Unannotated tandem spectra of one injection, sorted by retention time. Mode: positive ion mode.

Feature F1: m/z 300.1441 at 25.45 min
* (199.099 0.333)
* (200.007 0.354)
* (215.111 0.049)
* (240.182 0.234)
* (254.239 0.107)
* (264.277 0.055)
* (265.200 0.052)
* (272.196 0.063)
* (282.122 0.876)
* (283.138 1.000)

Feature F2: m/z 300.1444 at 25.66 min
* (199.111 0.521)
* (200.013 0.331)
* (240.185 0.211)
* (241.086 0.068)
* (254.147 0.087)
* (255.134 0.061)
* (258.176 0.081)
* (265.193 0.067)
* (282.162 0.688)
* (283.138 1.000)

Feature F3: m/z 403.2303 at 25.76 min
* (283.271 1.000)
* (284.296 0.264)
* (329.146 0.460)
* (361.094 0.054)
* (384.344 0.064)
* (385.318 0.174)

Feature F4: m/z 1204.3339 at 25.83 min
* (281.078 0.529)
* (341.039 0.565)
* (355.020 0.848)
* (355.994 0.366)
* (357.071 0.346)
* (429.053 1.000)
* (430.084 0.532)
* (431.158 0.434)
* (503.056 0.535)
* (504.156 0.307)

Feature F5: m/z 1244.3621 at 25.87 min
* (1113.058 0.080)
* (1159.313 0.110)
* (1188.917 0.064)
* (1207.424 0.102)
* (1208.882 0.070)
* (1210.198 0.054)
* (1212.778 0.063)
* (1216.995 0.051)
* (1226.159 1.000)
* (1227.055 0.432)

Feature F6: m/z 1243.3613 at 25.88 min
* (467.501 0.044)
* (986.383 0.049)
* (1112.024 0.063)
* (1169.080 0.049)
* (1183.060 0.050)
* (1183.913 0.049)
* (1200.585 0.060)
* (1225.007 1.000)
* (1225.961 0.757)

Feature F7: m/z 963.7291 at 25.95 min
* (291.232 0.265)
* (347.263 0.193)
* (655.535 1.000)
* (945.775 0.313)
* (946.861 0.073)

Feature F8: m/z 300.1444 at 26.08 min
* (199.067 0.505)
* (200.130 0.343)
* (226.257 0.082)
* (239.980 0.169)
* (243.273 0.129)
* (254.213 0.082)
* (258.199 0.079)
* (265.256 0.112)
* (282.293 0.513)
* (283.260 1.000)

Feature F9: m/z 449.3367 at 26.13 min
* (141.126 0.176)
* (142.133 0.162)
* (290.218 0.193)
* (291.175 0.235)
* (335.219 0.320)
* (389.372 0.300)
* (391.222 0.153)
* (413.341 0.151)
* (431.400 1.000)
* (432.293 0.227)

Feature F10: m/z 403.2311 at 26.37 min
* (283.263 1.000)
* (284.267 0.225)
* (384.228 0.092)

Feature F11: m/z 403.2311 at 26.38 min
* (273.127 0.050)
* (283.297 1.000)
* (284.277 0.236)
* (329.072 0.491)
* (361.221 0.053)
* (384.301 0.064)
* (385.299 0.182)
* (386.267 0.046)

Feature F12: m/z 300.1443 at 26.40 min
* (199.130 0.300)
* (200.109 0.257)
* (225.157 0.084)
* (240.112 0.147)
* (258.217 0.111)
* (264.293 0.073)
* (265.203 0.058)
* (281.299 0.084)
* (282.223 0.548)
* (283.121 1.000)

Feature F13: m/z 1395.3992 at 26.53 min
* (1144.039 0.956)
* (1193.487 0.213)
* (1263.319 0.294)
* (1335.429 0.388)
* (1336.647 0.302)
* (1352.703 0.247)
* (1360.145 0.310)
* (1376.839 1.000)
* (1377.711 0.331)
* (1378.351 0.322)

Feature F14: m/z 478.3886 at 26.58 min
* (393.091 0.190)
* (415.073 0.149)
* (418.259 0.198)
* (419.259 0.109)
* (434.310 0.124)
* (443.297 0.331)
* (459.408 0.371)
* (460.349 1.000)
* (461.243 0.904)
* (469.735 0.134)

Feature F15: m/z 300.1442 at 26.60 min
* (199.159 0.382)
* (200.090 0.199)
* (223.169 0.053)
* (240.179 0.182)
* (241.145 0.075)
* (257.246 0.053)
* (264.229 0.059)
* (265.127 0.071)
* (282.268 0.698)
* (283.130 1.000)

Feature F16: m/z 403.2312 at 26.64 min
* (283.263 1.000)
* (284.267 0.227)
* (384.228 0.098)

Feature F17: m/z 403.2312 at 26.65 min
* (283.301 1.000)
* (284.308 0.200)
* (329.182 0.471)
* (361.374 0.052)
* (384.403 0.081)
* (385.324 0.191)
* (386.330 0.040)

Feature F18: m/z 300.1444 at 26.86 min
* (199.079 0.313)
* (200.131 0.198)
* (240.142 0.108)
* (254.298 0.076)
* (258.186 0.081)
* (265.212 0.052)
* (272.280 0.059)
* (281.156 0.052)
* (282.208 0.431)
* (283.172 1.000)

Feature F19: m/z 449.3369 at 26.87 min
* (141.079 0.258)
* (290.148 0.243)
* (291.120 0.195)
* (308.229 0.138)
* (335.149 0.238)
* (389.299 0.241)
* (391.269 0.123)
* (431.308 1.000)
* (432.265 0.208)
* (449.336 0.438)

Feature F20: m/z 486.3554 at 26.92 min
* (99.880 0.539)
* (106.049 1.000)
* (109.101 0.771)
* (133.085 0.621)
* (162.865 0.492)
* (203.180 0.446)
* (206.789 0.498)
* (368.220 0.433)

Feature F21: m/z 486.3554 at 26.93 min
* (398.274 0.066)
* (399.247 1.000)
* (426.313 0.103)
* (427.352 0.050)
* (428.303 0.102)
* (450.088 0.063)
* (451.323 0.103)
* (468.238 0.568)
* (469.392 0.502)
* (477.581 0.102)

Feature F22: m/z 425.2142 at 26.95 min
* (237.116 0.088)
* (281.207 0.121)
* (337.282 0.127)
* (365.254 0.961)
* (367.324 0.112)
* (379.347 0.127)
* (389.398 0.102)
* (406.362 0.284)
* (407.332 1.000)
* (408.446 0.385)

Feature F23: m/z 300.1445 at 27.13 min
* (199.100 0.452)
* (200.140 0.289)
* (225.225 0.101)
* (240.187 0.245)
* (244.149 0.115)
* (254.208 0.132)
* (258.253 0.089)
* (264.096 0.089)
* (282.182 1.000)
* (283.210 0.943)

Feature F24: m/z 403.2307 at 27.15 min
* (283.263 1.000)
* (284.267 0.224)
* (384.229 0.093)

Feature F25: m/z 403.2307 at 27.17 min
* (273.072 0.041)
* (283.252 1.000)
* (284.231 0.224)
* (329.104 0.468)
* (361.188 0.051)
* (384.240 0.059)
* (385.333 0.165)

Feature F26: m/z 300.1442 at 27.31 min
* (198.251 0.062)
* (199.050 0.401)
* (200.157 0.325)
* (225.227 0.100)
* (240.229 0.232)
* (265.197 0.068)
* (282.183 0.605)
* (283.217 1.000)

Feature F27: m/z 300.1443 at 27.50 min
* (199.081 0.398)
* (200.086 0.278)
* (254.293 0.131)
* (255.235 0.071)
* (256.240 0.046)
* (258.208 0.057)
* (264.285 0.062)
* (265.196 0.090)
* (282.212 0.590)
* (283.235 1.000)

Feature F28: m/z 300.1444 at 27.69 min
* (124.102 0.052)
* (199.097 0.679)
* (200.103 0.341)
* (239.131 0.049)
* (240.155 0.278)
* (254.230 0.108)
* (258.084 0.059)
* (265.262 0.057)
* (282.248 0.633)
* (283.235 1.000)

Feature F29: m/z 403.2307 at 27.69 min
* (283.263 1.000)
* (284.267 0.247)
* (384.229 0.115)

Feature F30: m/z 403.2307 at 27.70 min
* (273.221 0.043)
* (283.276 1.000)
* (284.272 0.262)
* (329.145 0.422)
* (361.161 0.057)
* (384.321 0.084)
* (385.290 0.163)

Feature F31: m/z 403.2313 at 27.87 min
* (283.263 1.000)
* (284.267 0.236)
* (384.229 0.117)

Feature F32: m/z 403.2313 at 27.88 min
* (273.159 0.042)
* (283.293 1.000)
* (284.289 0.229)
* (329.147 0.439)
* (361.264 0.047)
* (384.357 0.080)
* (385.322 0.162)

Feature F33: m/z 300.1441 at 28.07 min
* (199.141 0.738)
* (200.065 0.321)
* (226.203 0.087)
* (240.191 0.269)
* (254.215 0.127)
* (256.261 0.084)
* (258.130 0.116)
* (265.234 0.141)
* (282.143 0.874)
* (283.201 1.000)

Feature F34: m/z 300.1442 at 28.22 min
* (164.203 0.053)
* (199.072 0.442)
* (200.165 0.223)
* (226.161 0.065)
* (240.257 0.252)
* (243.167 0.065)
* (254.229 0.130)
* (258.270 0.149)
* (282.181 0.797)
* (283.199 1.000)

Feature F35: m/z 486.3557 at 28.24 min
* (102.129 0.560)
* (106.050 0.746)
* (133.088 0.490)
* (247.112 0.429)
* (255.234 0.615)
* (265.147 0.482)
* (283.263 1.000)
* (329.173 0.639)
* (367.355 0.530)
* (467.440 0.433)

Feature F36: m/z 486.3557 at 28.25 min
* (399.235 1.000)
* (399.911 0.041)
* (401.158 0.069)
* (426.292 0.076)
* (428.220 0.115)
* (450.144 0.045)
* (451.251 0.100)
* (468.334 0.366)
* (469.293 0.326)

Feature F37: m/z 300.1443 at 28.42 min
* (199.072 0.502)
* (200.134 0.304)
* (211.218 0.077)
* (240.186 0.161)
* (254.198 0.128)
* (258.178 0.053)
* (265.230 0.167)
* (272.285 0.086)
* (282.294 0.827)
* (283.163 1.000)

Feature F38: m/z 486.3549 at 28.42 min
* (106.050 1.000)
* (123.080 0.692)
* (133.087 0.800)
* (251.003 0.669)
* (259.002 0.569)
* (283.262 0.825)
* (311.294 0.879)
* (367.362 0.672)
* (371.998 0.615)
* (435.417 0.574)

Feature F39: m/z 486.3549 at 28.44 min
* (398.454 0.041)
* (399.267 1.000)
* (401.165 0.065)
* (426.309 0.066)
* (428.290 0.082)
* (451.265 0.088)
* (468.400 0.356)
* (469.351 0.369)

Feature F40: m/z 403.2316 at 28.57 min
* (283.280 1.000)
* (284.230 0.217)
* (329.097 0.252)
* (384.244 0.049)
* (385.285 0.108)

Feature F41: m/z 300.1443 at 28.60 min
* (199.085 0.489)
* (200.051 0.327)
* (240.276 0.202)
* (243.241 0.070)
* (254.152 0.120)
* (258.285 0.088)
* (265.092 0.073)
* (272.302 0.073)
* (282.154 0.820)
* (283.194 1.000)

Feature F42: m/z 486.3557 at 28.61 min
* (102.127 0.679)
* (106.050 0.558)
* (139.079 0.375)
* (187.132 0.447)
* (199.074 0.516)
* (281.788 0.364)
* (283.264 1.000)
* (343.128 0.451)
* (343.221 0.458)
* (409.249 0.419)

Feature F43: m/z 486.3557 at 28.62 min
* (399.245 1.000)
* (401.219 0.124)
* (426.424 0.052)
* (428.298 0.057)
* (450.433 0.051)
* (451.281 0.060)
* (467.464 0.079)
* (468.403 0.360)
* (469.299 0.309)
* (477.532 0.069)

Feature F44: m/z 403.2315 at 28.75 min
* (283.264 1.000)
* (284.267 0.182)
* (384.229 0.061)

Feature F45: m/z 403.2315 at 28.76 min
* (283.266 1.000)
* (284.279 0.220)
* (329.130 0.237)
* (384.368 0.042)
* (385.317 0.094)

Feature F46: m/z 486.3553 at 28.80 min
* (106.050 0.469)
* (174.078 0.522)
* (187.097 0.469)
* (194.885 0.399)
* (203.962 0.447)
* (265.070 0.407)
* (283.265 1.000)
* (329.178 0.508)
* (343.130 0.905)
* (480.425 0.418)

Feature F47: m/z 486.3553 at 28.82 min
* (283.241 0.052)
* (399.224 1.000)
* (401.182 0.116)
* (426.342 0.095)
* (428.316 0.082)
* (450.209 0.079)
* (451.243 0.080)
* (467.530 0.055)
* (468.415 0.443)
* (469.425 0.387)

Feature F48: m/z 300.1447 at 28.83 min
* (199.055 0.675)
* (200.228 0.481)
* (240.237 0.291)
* (244.244 0.076)
* (254.286 0.120)
* (258.168 0.075)
* (264.137 0.086)
* (272.251 0.094)
* (282.041 0.792)
* (283.179 1.000)

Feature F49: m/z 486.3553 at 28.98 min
* (100.985 0.300)
* (106.050 0.454)
* (142.840 0.261)
* (159.065 0.366)
* (255.230 0.363)
* (265.140 0.505)
* (283.263 1.000)
* (361.395 0.370)
* (382.803 0.265)

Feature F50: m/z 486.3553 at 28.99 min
* (255.281 0.044)
* (399.267 1.000)
* (401.114 0.132)
* (426.306 0.079)
* (428.301 0.062)
* (451.360 0.077)
* (467.423 0.084)
* (468.314 0.396)
* (469.342 0.318)
* (477.760 0.045)

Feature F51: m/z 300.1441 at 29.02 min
* (199.072 0.809)
* (200.076 0.410)
* (211.097 0.129)
* (223.182 0.115)
* (240.202 0.215)
* (241.191 0.155)
* (254.205 0.227)
* (264.276 0.116)
* (282.176 0.837)
* (283.150 1.000)

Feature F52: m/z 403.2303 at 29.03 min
* (283.285 1.000)
* (284.253 0.208)
* (329.160 0.200)
* (385.328 0.072)

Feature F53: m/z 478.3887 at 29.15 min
* (393.256 0.209)
* (417.429 0.106)
* (418.341 0.196)
* (419.338 0.201)
* (420.291 0.106)
* (442.652 0.121)
* (443.310 0.217)
* (459.407 0.246)
* (460.358 0.923)
* (461.336 1.000)

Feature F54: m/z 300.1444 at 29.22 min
* (199.067 0.321)
* (200.087 0.332)
* (239.224 0.095)
* (240.137 0.183)
* (254.290 0.077)
* (258.229 0.062)
* (264.313 0.086)
* (281.181 0.145)
* (282.216 0.748)
* (283.174 1.000)

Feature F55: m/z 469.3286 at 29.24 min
* (213.066 0.088)
* (329.174 0.310)
* (339.230 0.066)
* (409.247 0.186)
* (411.192 0.124)
* (423.370 0.064)
* (433.352 0.064)
* (450.376 0.105)
* (451.317 1.000)
* (452.329 0.468)

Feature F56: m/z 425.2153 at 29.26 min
* (295.185 0.090)
* (337.217 0.074)
* (365.265 1.000)
* (367.313 0.138)
* (379.329 0.094)
* (383.264 0.073)
* (389.387 0.095)
* (406.340 0.209)
* (407.327 0.747)
* (408.342 0.297)

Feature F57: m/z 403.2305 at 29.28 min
* (283.306 1.000)
* (284.296 0.223)
* (329.138 0.231)
* (385.318 0.090)

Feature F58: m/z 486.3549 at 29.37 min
* (102.128 0.350)
* (255.232 0.717)
* (265.143 0.445)
* (283.264 1.000)
* (336.692 0.379)
* (343.125 0.426)
* (343.225 0.533)
* (392.466 0.316)
* (440.328 0.309)
* (478.681 0.376)

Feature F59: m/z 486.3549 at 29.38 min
* (283.254 0.054)
* (399.195 1.000)
* (401.208 0.144)
* (426.302 0.094)
* (428.397 0.053)
* (441.686 0.047)
* (450.523 0.061)
* (467.507 0.112)
* (468.358 0.350)
* (469.281 0.331)

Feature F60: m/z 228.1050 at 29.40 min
* (168.050 0.240)
* (169.084 0.182)
* (170.114 0.367)
* (182.131 0.183)
* (186.050 0.213)
* (187.069 0.204)
* (193.236 0.341)
* (209.130 0.250)
* (210.237 0.625)
* (211.228 1.000)

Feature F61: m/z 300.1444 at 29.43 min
* (168.218 0.074)
* (199.164 0.580)
* (200.072 0.328)
* (225.192 0.060)
* (243.155 0.081)
* (258.125 0.124)
* (265.154 0.079)
* (281.304 0.106)
* (282.216 0.602)
* (283.250 1.000)

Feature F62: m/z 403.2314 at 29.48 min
* (283.282 1.000)
* (284.271 0.203)
* (329.097 0.217)
* (385.287 0.092)

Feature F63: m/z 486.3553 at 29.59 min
* (179.050 0.337)
* (255.232 0.796)
* (265.142 0.454)
* (283.263 1.000)
* (311.295 0.697)
* (329.177 0.575)
* (343.127 0.444)
* (343.221 0.624)
* (367.358 0.664)
* (454.033 0.280)

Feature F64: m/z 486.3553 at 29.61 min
* (399.285 1.000)
* (401.273 0.210)
* (423.290 0.043)
* (426.341 0.088)
* (428.432 0.111)
* (450.259 0.044)
* (451.357 0.062)
* (467.351 0.068)
* (468.368 0.356)
* (469.326 0.407)

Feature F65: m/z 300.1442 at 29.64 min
* (199.074 0.368)
* (200.112 0.306)
* (240.264 0.224)
* (241.198 0.093)
* (244.226 0.099)
* (254.062 0.079)
* (258.235 0.072)
* (264.198 0.102)
* (282.318 0.829)
* (283.150 1.000)

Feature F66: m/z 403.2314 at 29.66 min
* (283.263 1.000)
* (284.267 0.231)
* (384.229 0.043)

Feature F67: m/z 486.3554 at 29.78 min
* (95.043 0.432)
* (106.050 0.432)
* (187.132 0.435)
* (255.235 0.588)
* (283.263 1.000)
* (311.295 0.667)
* (331.189 0.488)
* (343.128 0.830)
* (351.292 0.478)
* (456.236 0.495)

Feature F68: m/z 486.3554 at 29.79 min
* (399.254 1.000)
* (401.281 0.160)
* (426.350 0.078)
* (428.326 0.071)
* (441.785 0.054)
* (451.290 0.072)
* (467.443 0.074)
* (468.414 0.331)
* (469.332 0.290)

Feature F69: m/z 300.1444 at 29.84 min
* (199.108 0.572)
* (200.102 0.275)
* (225.062 0.149)
* (226.223 0.072)
* (240.160 0.153)
* (257.979 0.077)
* (264.260 0.128)
* (272.299 0.089)
* (282.233 0.644)
* (283.182 1.000)

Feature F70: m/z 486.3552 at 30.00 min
* (106.050 0.519)
* (216.132 0.535)
* (265.140 0.572)
* (283.262 1.000)
* (298.689 0.487)
* (305.671 0.496)
* (343.132 0.567)
* (343.221 0.557)
* (351.173 0.729)
* (401.258 0.488)

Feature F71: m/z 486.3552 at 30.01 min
* (399.229 1.000)
* (401.151 0.157)
* (426.327 0.116)
* (428.244 0.090)
* (451.341 0.065)
* (467.541 0.094)
* (468.377 0.436)
* (469.246 0.311)
* (477.292 0.052)
* (477.946 0.043)

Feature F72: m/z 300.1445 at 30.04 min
* (199.123 0.514)
* (200.122 0.314)
* (211.167 0.059)
* (225.134 0.082)
* (240.179 0.216)
* (256.272 0.060)
* (258.223 0.060)
* (281.240 0.082)
* (282.209 0.528)
* (283.153 1.000)

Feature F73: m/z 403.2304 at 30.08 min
* (283.255 1.000)
* (284.253 0.224)
* (329.110 0.280)
* (384.309 0.045)
* (385.259 0.095)

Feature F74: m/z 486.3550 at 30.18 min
* (102.127 0.676)
* (106.049 0.583)
* (189.014 0.729)
* (253.009 0.601)
* (255.232 0.639)
* (265.140 0.694)
* (283.263 1.000)
* (329.170 0.781)
* (343.216 0.740)
* (401.260 0.725)

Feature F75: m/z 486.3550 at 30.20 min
* (399.254 1.000)
* (401.032 0.141)
* (423.275 0.047)
* (426.126 0.121)
* (428.239 0.104)
* (441.396 0.048)
* (451.278 0.114)
* (467.382 0.062)
* (468.367 0.462)
* (469.278 0.354)

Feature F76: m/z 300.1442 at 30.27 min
* (199.156 0.611)
* (200.082 0.374)
* (240.255 0.168)
* (241.295 0.079)
* (254.263 0.182)
* (258.241 0.096)
* (264.153 0.132)
* (265.143 0.098)
* (282.147 0.716)
* (283.250 1.000)

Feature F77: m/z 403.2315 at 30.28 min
* (283.289 1.000)
* (284.262 0.240)
* (329.110 0.339)
* (384.416 0.040)
* (385.314 0.108)

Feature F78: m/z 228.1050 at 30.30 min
* (167.108 0.125)
* (168.088 0.321)
* (169.218 0.202)
* (169.983 0.365)
* (187.139 0.283)
* (193.246 0.578)
* (200.162 0.077)
* (209.139 0.345)
* (210.226 1.000)
* (211.177 0.946)

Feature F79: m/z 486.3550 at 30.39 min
* (156.935 0.517)
* (169.875 0.509)
* (185.047 0.513)
* (265.140 0.578)
* (283.263 1.000)
* (292.332 0.516)
* (329.169 0.607)
* (343.131 0.959)
* (374.087 0.523)
* (401.269 0.873)

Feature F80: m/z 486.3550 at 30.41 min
* (399.245 1.000)
* (401.126 0.205)
* (425.492 0.059)
* (426.297 0.094)
* (428.299 0.068)
* (450.550 0.062)
* (451.327 0.066)
* (467.450 0.079)
* (468.328 0.468)
* (469.286 0.461)

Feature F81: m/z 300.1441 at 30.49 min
* (199.032 0.492)
* (200.062 0.151)
* (226.143 0.131)
* (240.217 0.244)
* (254.260 0.101)
* (256.209 0.096)
* (258.265 0.113)
* (265.204 0.106)
* (282.069 0.772)
* (283.182 1.000)

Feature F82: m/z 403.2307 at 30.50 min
* (283.247 1.000)
* (284.259 0.224)
* (329.086 0.288)
* (384.335 0.056)
* (385.309 0.111)

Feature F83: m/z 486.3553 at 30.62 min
* (98.940 0.270)
* (187.134 0.292)
* (265.141 0.481)
* (283.263 1.000)
* (311.294 0.600)
* (329.172 0.401)
* (343.127 0.612)
* (343.225 0.433)
* (401.266 0.336)
* (462.241 0.262)

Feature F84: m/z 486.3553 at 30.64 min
* (399.260 1.000)
* (400.445 0.050)
* (401.295 0.150)
* (426.374 0.097)
* (428.284 0.053)
* (441.150 0.054)
* (451.382 0.068)
* (467.685 0.160)
* (468.427 0.346)
* (469.310 0.358)

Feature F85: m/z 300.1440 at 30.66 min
* (199.163 0.562)
* (200.062 0.343)
* (240.229 0.280)
* (242.120 0.070)
* (243.087 0.061)
* (244.103 0.093)
* (257.227 0.070)
* (258.134 0.104)
* (282.194 0.812)
* (283.135 1.000)

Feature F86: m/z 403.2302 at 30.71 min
* (283.287 1.000)
* (284.263 0.213)
* (329.162 0.284)
* (384.383 0.044)
* (385.247 0.102)

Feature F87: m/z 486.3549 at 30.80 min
* (102.127 0.895)
* (125.827 0.674)
* (135.122 0.622)
* (217.266 0.609)
* (279.278 0.635)
* (279.917 0.655)
* (283.260 1.000)
* (329.171 0.948)
* (343.226 0.969)
* (451.304 0.632)

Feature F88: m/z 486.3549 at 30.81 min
* (399.232 1.000)
* (401.189 0.175)
* (426.365 0.102)
* (428.313 0.120)
* (441.328 0.053)
* (451.319 0.056)
* (467.775 0.149)
* (468.559 0.348)
* (469.348 0.305)

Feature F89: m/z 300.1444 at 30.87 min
* (198.989 0.601)
* (200.062 0.326)
* (240.162 0.236)
* (241.191 0.086)
* (254.305 0.122)
* (258.143 0.097)
* (264.230 0.144)
* (265.128 0.090)
* (282.059 0.935)
* (283.131 1.000)

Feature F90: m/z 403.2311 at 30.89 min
* (283.263 1.000)
* (284.267 0.225)
* (384.228 0.053)

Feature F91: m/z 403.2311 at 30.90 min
* (283.249 1.000)
* (284.254 0.230)
* (329.097 0.311)
* (361.192 0.040)
* (384.280 0.043)
* (385.261 0.099)

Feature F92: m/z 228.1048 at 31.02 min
* (168.133 0.157)
* (169.154 0.216)
* (169.932 0.477)
* (183.049 0.089)
* (186.099 0.271)
* (187.121 0.396)
* (192.185 0.169)
* (209.227 0.202)
* (210.147 1.000)
* (211.177 0.711)

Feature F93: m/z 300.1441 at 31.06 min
* (199.223 0.497)
* (200.138 0.244)
* (225.255 0.085)
* (240.145 0.253)
* (254.199 0.219)
* (258.231 0.082)
* (265.196 0.217)
* (281.181 0.197)
* (282.246 1.000)
* (283.255 0.758)

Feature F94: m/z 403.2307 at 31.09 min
* (283.264 1.000)
* (284.252 0.212)
* (329.114 0.314)
* (384.310 0.047)
* (385.311 0.105)

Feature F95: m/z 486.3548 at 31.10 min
* (164.108 0.280)
* (190.115 0.261)
* (266.222 0.310)
* (283.266 1.000)
* (343.128 0.461)
* (343.216 0.348)

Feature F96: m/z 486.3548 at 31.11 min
* (399.279 1.000)
* (401.245 0.160)
* (426.286 0.090)
* (428.303 0.086)
* (440.527 0.044)
* (451.310 0.097)
* (467.665 0.093)
* (468.420 0.394)
* (469.289 0.441)
* (477.858 0.053)

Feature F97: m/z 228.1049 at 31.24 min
* (142.184 0.134)
* (168.081 0.284)
* (169.107 0.124)
* (170.037 0.434)
* (183.122 0.111)
* (187.051 0.309)
* (192.160 0.190)
* (193.208 0.244)
* (210.194 1.000)
* (211.130 0.595)

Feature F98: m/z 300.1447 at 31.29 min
* (199.125 0.752)
* (200.150 0.305)
* (238.278 0.074)
* (240.201 0.183)
* (254.241 0.089)
* (258.215 0.124)
* (265.264 0.088)
* (281.178 0.143)
* (282.219 0.828)
* (283.247 1.000)

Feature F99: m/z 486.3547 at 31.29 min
* (114.958 0.575)
* (123.042 0.588)
* (157.953 0.619)
* (255.233 0.815)
* (283.264 1.000)
* (311.297 0.880)
* (329.174 0.745)
* (341.399 0.552)
* (343.130 0.964)
* (401.148 0.764)

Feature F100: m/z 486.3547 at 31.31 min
* (283.279 0.057)
* (343.115 0.067)
* (399.248 1.000)
* (401.199 0.192)
* (426.301 0.109)
* (428.257 0.074)
* (450.446 0.042)
* (451.312 0.077)
* (468.443 0.380)
* (469.329 0.378)

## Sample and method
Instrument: LTQ Velos ETD
Method: LC-MS/MS lipidomics positive mode
Run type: blank
Dataset: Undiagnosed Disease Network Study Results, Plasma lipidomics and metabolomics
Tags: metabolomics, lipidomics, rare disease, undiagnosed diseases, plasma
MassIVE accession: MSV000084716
